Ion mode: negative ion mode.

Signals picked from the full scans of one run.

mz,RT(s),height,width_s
436.035,97,4.0e2,7
755.007,98,1.3e2,11
799.059,98,7.0e1,4
786.023,99,1.2e2,9
787.011,100,1.5e2,10
769.045,100,7.0e1,12
361.029,101,1.0e2,8
785.014,101,4.4e2,25
771.018,101,8.7e1,8
526.946,101,6.7e1,5
358.005,102,2.7e3,23
359.023,102,8.4e2,12
360.017,102,7.3e2,11
799.979,102,2.0e2,10
1190.031,102,1.7e2,9
801.006,102,1.3e2,8
747.057,102,9.4e1,11
1189.018,102,8.6e1,7
769.037,102,7.6e1,5
161.984,102,5.5e1,10
388.003,103,3.5e3,26
556.953,103,9.2e1,8
259.009,103,1.8e2,6
538.910,103,5.7e1,10
259.011,104,1.6e2,11
1219.031,104,1.6e2,5
799.052,104,1.2e2,10
332.009,104,1.2e2,10
274.988,104,1.2e2,12
146.026,104,7.2e1,9
195.030,104,6.6e1,3
389.030,104,1.8e3,28
829.980,104,3.1e2,8
777.068,104,2.6e2,6
467.988,104,2.6e2,9
1220.031,104,2.0e2,5
388.500,104,1.4e2,4
818.032,104,7.3e1,6
697.113,104,6.6e1,5
390.027,105,1.5e3,28
815.024,105,6.6e2,28
391.036,105,2.3e2,28
388.623,105,2.2e2,3
135.969,105,7.4e1,9
402.049,110,1.2e2,6
330.114,110,1.1e2,3
763.203,112,2.8e2,3
427.139,113,2.0e2,4
664.061,113,5.9e1,7
611.134,114,6.0e2,4
665.051,114,6.7e1,3
631.163,114,6.3e1,4
513.139,114,1.8e2,5
645.177,118,1.7e2,4
515.150,118,1.5e2,3
763.204,119,2.7e2,3
450.044,120,1.9e3,4
386.057,120,6.5e1,4
647.193,121,2.3e2,4
685.169,123,1.6e2,3
645.179,126,1.4e2,3
404.047,127,2.8e2,4
402.040,127,1.8e3,3
403.051,127,3.4e2,4
340.120,131,1.1e2,3
436.035,132,8.4e1,5
303.068,133,2.0e2,3
783.038,135,4.5e2,6
769.043,135,3.2e2,2
1156.083,135,8.9e1,4
1173.046,136,5.9e2,5
1142.086,136,1.5e2,5
895.963,136,8.4e1,2
1515.144,136,7.6e1,4
470.006,136,5.8e1,4
745.078,136,4.6e3,4
451.990,136,4.5e3,3
373.015,136,3.7e3,3
374.019,136,3.5e3,4
372.629,136,2.8e3,3
372.485,136,2.5e3,4
825.037,136,1.5e3,3
665.126,136,8.3e2,4
130.031,136,6.4e2,4
453.993,136,6.3e2,4
452.999,136,5.4e2,4
372.889,136,5.3e2,3
373.257,136,4.8e2,3
1118.131,136,4.8e2,3
374.593,136,4.6e2,3
531.949,136,3.6e2,3
274.986,136,3.4e2,5
241.000,136,3.0e2,4
1198.094,136,2.5e2,3
373.605,136,2.3e2,3
534.090,136,1.8e2,4
209.989,136,1.5e2,4
749.081,136,1.4e2,3
790.142,136,1.2e2,5
1544.101,136,9.8e1,3
